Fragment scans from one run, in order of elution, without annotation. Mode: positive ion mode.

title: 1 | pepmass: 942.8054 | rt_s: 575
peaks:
907.7759 [100], 605.5540 [37], 577.5213 [15], 623.4965 [15], 625.5187 [13], 925.7585 [12], 651.5385 [10], 645.5471 [8],
622.4962 [7], 603.5461 [5], 599.5076 [4], 604.5509 [4], 924.7731 [4], 285.2239 [4], 579.5297 [3], 595.4775 [3],
313.2525 [3], 596.4679 [3], 643.5427 [2], 780.7765 [2], 621.5026 [2]
//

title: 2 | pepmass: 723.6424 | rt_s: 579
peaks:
663.4516 [100], 607.3965 [36], 551.3383 [18], 706.4910 [9], 551.3162 [6], 59.0632 [6], 664.4661 [6], 608.5717 [4],
607.3554 [4], 495.2813 [4]
//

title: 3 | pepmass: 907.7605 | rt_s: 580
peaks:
907.7649 [100], 822.6748 [11], 605.5477 [3], 285.2227 [2], 59.0618 [2], 904.8541 [1], 623.4948 [1], 602.5438 [1],
847.6968 [1], 625.5259 [1], 821.6426 [1], 849.6948 [1], 267.2139 [1], 825.6606 [1]
//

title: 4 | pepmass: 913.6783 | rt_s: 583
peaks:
913.6777 [100], 602.5243 [43], 601.5213 [19], 896.7393 [13], 600.5060 [9], 88.1132 [5], 599.5059 [5], 615.5034 [2],
616.4902 [2], 614.4892 [2], 897.7125 [1], 896.6826 [1], 896.7901 [1], 910.7988 [1], 625.4948 [1], 897.6626 [1],
910.8759 [1], 626.5407 [1], 897.7401 [1], 640.5089 [1]
//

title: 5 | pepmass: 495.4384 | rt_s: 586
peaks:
495.4406 [100], 413.2724 [16], 477.2314 [10], 413.2525 [4], 103.1268 [1], 102.1306 [1], 81.0724 [1], 183.1740 [1],
277.2141 [1], 57.0714 [1], 57.0778 [1]
//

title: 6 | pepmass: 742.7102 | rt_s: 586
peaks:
469.4145 [100], 468.4117 [95], 525.4764 [68], 524.4786 [43], 497.4476 [42], 553.5094 [41], 496.4436 [37], 467.4072 [29],
552.5078 [27], 440.3832 [17], 441.3904 [15], 523.4722 [13], 495.4415 [11], 439.3837 [8], 551.5054 [7], 581.5322 [4],
580.5396 [2], 725.6447 [2]
//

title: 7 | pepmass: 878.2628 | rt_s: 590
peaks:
878.2595 [100], 355.0645 [65], 597.4883 [43], 297.0746 [41], 102.1309 [37], 445.1134 [34], 371.0943 [31], 429.1007 [22],
578.5579 [17], 261.2224 [14], 598.4908 [13], 281.0639 [12], 578.5250 [11], 859.7003 [10], 371.1099 [10], 771.6523 [10],
149.1327 [7], 102.1246 [5], 223.0565 [5]
//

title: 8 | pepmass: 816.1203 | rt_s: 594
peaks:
184.0709 [100], 577.5237 [47], 430.0968 [46], 495.4310 [27], 205.1535 [4]
//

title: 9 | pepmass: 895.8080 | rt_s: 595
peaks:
878.7338 [100], 574.4927 [81], 598.4922 [71], 600.5078 [59], 573.4890 [47], 597.4891 [37], 624.5061 [32], 599.5046 [30],
576.5073 [29], 596.4776 [22], 602.5226 [20], 575.5045 [18], 623.5024 [13], 595.4695 [11], 601.5192 [10], 622.4926 [10],
860.7186 [9], 337.2753 [7], 650.5240 [7], 287.2373 [6], 548.4763 [6], 892.8926 [6], 311.2585 [5], 338.2776 [4],
547.4708 [4], 621.4914 [4], 269.2255 [4], 261.2221 [3]
//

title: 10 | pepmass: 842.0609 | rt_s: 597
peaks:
597.4869 [100], 599.5026 [96], 825.6966 [86], 575.5204 [74], 569.4618 [52], 547.4832 [51], 521.4681 [46], 560.5358 [43],
495.4434 [36], 603.5241 [27], 577.5029 [26], 521.4354 [25], 783.5845 [23], 335.2517 [20], 543.4713 [19], 184.0787 [19],
627.5419 [14], 598.5032 [13], 551.4973 [11], 579.5314 [7], 575.4966 [7], 543.4384 [6], 523.4880 [6], 88.1164 [3]
//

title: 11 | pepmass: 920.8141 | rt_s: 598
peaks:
599.5036 [100], 623.5042 [60], 903.7462 [51], 601.5186 [25], 625.5189 [13], 337.2744 [12], 621.4880 [12], 573.4882 [11],
287.2369 [8], 649.5195 [7], 647.5038 [7], 269.2266 [6], 597.4866 [5], 885.7327 [5], 203.1787 [4], 917.8226 [3],
263.2375 [3], 339.2899 [2], 619.5314 [2]
//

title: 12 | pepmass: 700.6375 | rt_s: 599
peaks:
683.5990 [100], 413.3022 [29], 143.0136 [14], 431.3237 [5], 580.5349 [5], 682.5872 [2]
//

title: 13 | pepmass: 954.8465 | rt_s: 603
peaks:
954.8423 [100], 102.1285 [13], 371.1074 [5], 355.0744 [4], 356.0765 [3], 372.1029 [3], 429.0864 [2], 373.0969 [2],
357.0686 [2], 281.0486 [2], 447.1190 [2], 430.0927 [2], 341.0253 [1], 446.1243 [1], 445.1088 [1], 951.7881 [1],
431.0921 [1], 445.1232 [1], 624.5045 [1], 374.1087 [1], 283.0525 [1], 342.0160 [1], 937.7523 [1], 599.5054 [1],
561.4944 [1], 266.9944 [1], 297.0903 [1], 343.0103 [1]
//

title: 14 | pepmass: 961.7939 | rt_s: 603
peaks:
961.8024 [100], 901.7242 [12], 876.7192 [9], 903.7344 [6], 59.0633 [3], 903.7789 [1], 926.8200 [1], 902.7357 [1],
599.5125 [1], 944.8168 [1]
//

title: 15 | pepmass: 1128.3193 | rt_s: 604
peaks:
1128.3239 [100], 429.0908 [11], 355.0718 [10], 503.1102 [4], 281.0518 [4], 1111.2990 [3], 221.0850 [3], 341.0212 [2],
295.1042 [2], 577.1273 [1], 415.0386 [1], 369.1231 [1], 651.1497 [1], 207.0323 [1]
//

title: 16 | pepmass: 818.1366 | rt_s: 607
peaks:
520.5609 [100], 547.4885 [58], 523.4697 [27], 521.4437 [27], 799.6813 [17], 184.0692 [6]
//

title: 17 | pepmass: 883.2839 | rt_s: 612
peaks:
883.2737 [100], 578.8036 [15], 579.8297 [15], 864.7346 [13], 611.8753 [9], 600.4894 [9], 581.8368 [9], 580.8232 [9],
610.8583 [7], 601.5015 [5], 599.5120 [5], 600.5248 [5], 578.8345 [4], 880.9409 [4], 602.5453 [3], 599.4775 [3],
289.2465 [3], 612.8834 [2], 604.5423 [2], 600.5475 [2], 580.8455 [2], 578.8555 [2], 866.7507 [2]
//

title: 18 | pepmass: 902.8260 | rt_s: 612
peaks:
603.5219 [100], 604.5286 [89], 602.5153 [81], 885.7745 [72], 605.5335 [57], 601.5105 [55], 600.5084 [15], 599.5065 [6],
867.7681 [6], 606.5478 [6], 607.5474 [4], 646.4829 [4]
//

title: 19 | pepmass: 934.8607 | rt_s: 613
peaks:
916.8532 [100], 589.5195 [57], 917.7703 [16], 613.5237 [14], 647.4995 [13], 612.6139 [11], 637.5239 [11], 852.7203 [10],
635.5015 [8], 649.5225 [8], 262.2545 [7], 264.2704 [6], 612.5878 [5], 630.6093 [4], 623.5070 [4], 311.2384 [3],
327.2871 [3], 287.2372 [3], 625.5189 [3], 614.6240 [3], 917.8934 [3], 606.6271 [3], 630.6386 [3], 917.8450 [3],
899.7623 [2], 587.5019 [2]
//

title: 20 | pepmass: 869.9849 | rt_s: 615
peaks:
596.4778 [100], 88.1124 [85], 551.5172 [85], 575.4971 [78], 589.5117 [55], 599.5214 [53], 599.4824 [50], 853.7521 [48],
624.5081 [46], 852.6966 [42], 573.5157 [39], 601.5163 [35], 571.4438 [34], 553.5292 [31], 603.5361 [30], 866.9832 [30],
851.7463 [30], 587.5232 [30], 581.5292 [25], 572.4565 [24], 572.6017 [24], 549.4846 [24], 811.6312 [23], 801.7146 [23],
598.4950 [22], 643.5537 [21], 577.5309 [20], 543.4662 [19]
//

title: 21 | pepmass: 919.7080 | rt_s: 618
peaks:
919.7126 [100], 88.1132 [99], 604.5399 [12], 89.1163 [10], 603.5367 [6], 576.5096 [4], 575.4983 [4], 89.0717 [3],
853.7301 [3], 902.7856 [3]
//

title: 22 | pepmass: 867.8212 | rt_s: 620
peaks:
867.8188 [100], 88.1120 [25], 552.5044 [15], 264.2656 [4], 587.5939 [4], 524.4915 [4], 551.5035 [2], 264.2753 [1]
//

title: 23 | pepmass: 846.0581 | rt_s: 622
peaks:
575.4967 [100], 549.4947 [61], 589.5950 [38], 549.4764 [37], 546.4500 [37], 574.5118 [25], 548.4943 [12]
//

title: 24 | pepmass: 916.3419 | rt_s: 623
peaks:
916.3432 [100], 611.8812 [76], 612.8881 [71], 613.8938 [35], 610.8768 [10], 614.8975 [4], 913.4164 [2]
//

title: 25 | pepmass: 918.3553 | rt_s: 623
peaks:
613.8932 [100], 918.3558 [82], 614.9006 [28], 612.8879 [27], 611.9141 [4], 915.4217 [2], 615.8983 [2]
//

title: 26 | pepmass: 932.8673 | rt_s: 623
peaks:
932.8603 [100], 102.1287 [14], 88.1119 [2], 929.7697 [2], 74.0979 [2], 648.6287 [1], 914.8885 [1], 577.5216 [1],
929.8580 [1], 60.0834 [1], 579.5467 [1]
//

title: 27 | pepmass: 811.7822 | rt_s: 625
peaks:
538.4900 [100], 537.4868 [50], 552.5073 [45], 566.5212 [20], 551.5043 [19], 524.4766 [17], 565.5210 [8], 510.4621 [8],
523.4644 [4], 184.0732 [4], 509.4569 [3], 523.4849 [2], 239.2393 [2]
//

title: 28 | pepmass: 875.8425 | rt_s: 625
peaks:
602.5234 [100], 576.5073 [91], 578.5224 [87], 601.5201 [71], 575.5041 [70], 577.5192 [68], 858.7659 [46], 604.5383 [23],
603.5393 [10], 840.7560 [9], 574.4942 [9], 263.2377 [8], 872.9926 [6], 580.5374 [5], 313.2751 [5], 573.4896 [5],
264.2414 [4], 552.5084 [4], 339.2908 [4], 265.2534 [4], 579.5352 [3], 314.2777 [3], 239.2371 [3], 245.2267 [3],
340.2936 [3], 551.5040 [2]
//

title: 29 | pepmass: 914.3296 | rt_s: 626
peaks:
914.3298 [100], 610.8745 [34], 609.8683 [33], 611.8810 [27], 612.8864 [15], 613.8939 [6], 608.8611 [3], 895.8675 [2],
614.8960 [1]
//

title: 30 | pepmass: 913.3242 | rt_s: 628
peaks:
913.3245 [100], 608.8577 [22], 609.8680 [22], 610.8760 [18], 611.8873 [13], 894.8683 [9], 612.8925 [9], 591.5390 [6],
895.8769 [2], 613.8898 [2], 264.2657 [2], 625.5201 [2], 592.5337 [2], 614.6252 [2], 607.8628 [2], 613.5187 [1],
895.7819 [1], 614.5206 [1], 630.6102 [1], 612.6090 [1], 613.9290 [1], 895.8141 [1], 639.5256 [1], 592.5544 [1],
896.7765 [1]
//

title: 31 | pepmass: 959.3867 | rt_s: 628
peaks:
959.3843 [100], 102.1264 [4], 88.1137 [3], 59.0638 [3], 74.1018 [1]
//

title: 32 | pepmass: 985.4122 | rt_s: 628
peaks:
985.4033 [100], 88.1142 [27], 102.1284 [19], 103.1280 [2]
//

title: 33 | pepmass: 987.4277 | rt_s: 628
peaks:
987.4228 [100], 905.7695 [23], 88.1128 [12], 905.7245 [5], 829.7321 [3], 591.5527 [2], 929.7842 [1], 102.1295 [1],
603.5510 [1]
//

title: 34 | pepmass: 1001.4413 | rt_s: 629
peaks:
1001.4375 [100], 102.1275 [12], 655.5914 [3], 119.0284 [2], 655.5571 [2], 652.5466 [2], 88.1105 [2], 576.4985 [1]
//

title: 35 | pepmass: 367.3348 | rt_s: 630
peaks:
367.3361 [100], 88.1130 [93], 89.1158 [26], 255.2094 [6], 159.1153 [5], 241.1961 [5], 227.1771 [5], 147.1158 [4],
283.2440 [4], 199.1464 [4], 145.1006 [4], 322.3074 [3], 161.1304 [3], 213.1619 [2], 233.2265 [2], 259.2346 [2],
173.1315 [2], 203.1794 [2], 133.1012 [2], 257.2241 [2]
//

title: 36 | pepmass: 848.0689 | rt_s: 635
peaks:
574.5038 [100], 602.5397 [68], 549.4830 [64], 575.4956 [56], 550.4919 [50], 577.5239 [41], 575.5328 [31], 551.4896 [28],
576.4983 [21], 576.5380 [21], 548.5114 [20], 830.7429 [18], 760.5739 [18], 548.4724 [18], 573.4969 [15], 565.5351 [15],
551.5253 [15], 602.5153 [11], 601.5516 [10], 577.5012 [10], 573.4692 [10], 548.4519 [10], 547.4706 [10], 550.4694 [8],
603.5351 [5]
//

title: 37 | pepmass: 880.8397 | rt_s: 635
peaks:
580.5294 [100], 579.5257 [88], 606.5438 [70], 581.5327 [67], 607.5476 [49], 605.5417 [46], 578.5212 [41], 604.5365 [17],
577.5132 [12], 582.5432 [8], 863.7891 [7], 583.5475 [5], 576.5090 [3], 603.5339 [3], 878.0126 [2]
//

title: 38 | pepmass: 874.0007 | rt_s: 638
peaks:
576.5037 [100], 575.5067 [70], 600.5049 [69], 856.7472 [43], 574.4882 [35], 591.5391 [22], 602.5217 [19], 599.5145 [19],
578.5397 [19], 601.5198 [17], 369.3524 [17], 573.4984 [14], 577.5190 [11], 786.5881 [9], 574.5302 [9], 603.5201 [7],
599.4814 [7], 838.7281 [6], 857.7652 [6], 552.5125 [5], 871.9771 [4], 261.2256 [4], 591.5589 [3], 856.9069 [3],
602.5687 [2]
//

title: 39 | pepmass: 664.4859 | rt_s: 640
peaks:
369.3539 [100], 608.3991 [26], 495.2715 [17], 607.3970 [9], 367.3438 [7], 552.3434 [7], 552.3209 [5], 189.1603 [3],
664.4816 [2], 552.3657 [2]
//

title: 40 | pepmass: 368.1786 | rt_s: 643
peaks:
88.1135 [100], 89.1164 [42], 247.2411 [11], 323.3092 [11], 243.2101 [7], 147.1183 [7], 187.1488 [7], 161.1326 [5],
193.1895 [5], 273.2637 [5], 259.2429 [4], 257.2265 [4], 90.1205 [4], 175.1537 [4], 215.1835 [3], 326.3389 [3],
81.0722 [3], 271.2415 [2], 261.2581 [2], 229.2035 [2], 95.0845 [2]
//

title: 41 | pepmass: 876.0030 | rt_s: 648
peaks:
602.5193 [100], 576.5057 [80], 578.5204 [71], 575.5024 [39], 577.5175 [38], 601.5162 [32], 858.7679 [14], 604.5397 [11],
263.2349 [4], 603.5245 [4], 574.4965 [4], 840.7703 [2], 577.5883 [2]
//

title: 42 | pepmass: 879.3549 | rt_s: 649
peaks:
605.5502 [100], 577.5189 [99], 579.5342 [94], 606.5544 [31], 578.5219 [29], 580.5382 [27]
//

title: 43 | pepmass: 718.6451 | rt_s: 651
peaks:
369.3518 [100], 718.6422 [56], 397.3840 [22], 161.1264 [5], 603.5445 [4], 184.0692 [4], 287.2670 [3], 243.2045 [3],
135.1203 [3], 701.5875 [2]
//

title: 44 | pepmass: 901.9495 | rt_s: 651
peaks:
602.5205 [100], 601.5188 [49], 604.5355 [47], 603.5356 [38], 884.7747 [36], 600.5084 [10], 602.6105 [6], 578.5172 [6],
619.5479 [5], 884.8655 [4], 575.5115 [3], 628.5673 [3], 605.5486 [3], 786.6429 [3], 604.5794 [3], 604.6303 [2],
580.5559 [2], 898.9042 [2], 866.7863 [2], 627.5300 [2], 289.2440 [2]
//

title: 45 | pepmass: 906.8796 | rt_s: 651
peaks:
607.5583 [100], 605.5432 [86], 606.5538 [78], 604.5378 [61], 577.5182 [29], 633.5778 [27], 603.5307 [20], 609.5684 [15],
608.5677 [15], 632.5692 [6], 889.8122 [6], 579.5253 [4], 578.5234 [4], 576.5092 [3], 631.5621 [2]
//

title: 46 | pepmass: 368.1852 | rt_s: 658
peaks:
88.1128 [100], 89.1158 [45], 90.1181 [7], 323.3098 [7], 199.9635 [4], 247.2379 [4], 189.1607 [3], 259.2408 [3],
147.1152 [3], 243.2142 [3], 351.2466 [3], 102.1325 [2], 273.2547 [2]
//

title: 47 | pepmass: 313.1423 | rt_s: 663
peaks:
149.0225 [100], 91.0546 [79], 313.1417 [26], 205.0854 [25], 253.9107 [6], 149.0434 [5], 121.0260 [4], 88.1073 [4]
//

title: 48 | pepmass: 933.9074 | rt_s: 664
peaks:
634.5865 [100], 636.6008 [83], 660.6016 [78], 604.5400 [64], 576.5084 [57], 633.5836 [49], 632.5692 [45], 635.5977 [41],
575.5028 [38], 603.5361 [35], 659.5948 [35], 631.5676 [20], 606.5528 [16], 916.8452 [9], 605.5532 [8], 662.6140 [7],
578.5266 [6], 577.5200 [5], 688.6385 [5], 548.4788 [4]
//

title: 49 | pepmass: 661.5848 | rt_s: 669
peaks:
661.5916 [100], 301.1504 [5], 301.1360 [5], 293.2437 [4], 644.5316 [4], 476.2323 [2], 383.1517 [1]
//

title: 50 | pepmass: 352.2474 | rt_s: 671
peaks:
74.0984 [100], 352.2508 [68], 149.0178 [6], 88.1143 [6], 279.0933 [3], 86.0965 [2]
//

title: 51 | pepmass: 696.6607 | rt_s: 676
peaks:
581.5479 [100], 369.3543 [77], 696.6691 [42], 679.4586 [16], 397.3835 [15], 243.2107 [6], 579.5106 [6], 231.2054 [5],
109.1050 [2]
//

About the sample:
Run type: pooled QC
Project: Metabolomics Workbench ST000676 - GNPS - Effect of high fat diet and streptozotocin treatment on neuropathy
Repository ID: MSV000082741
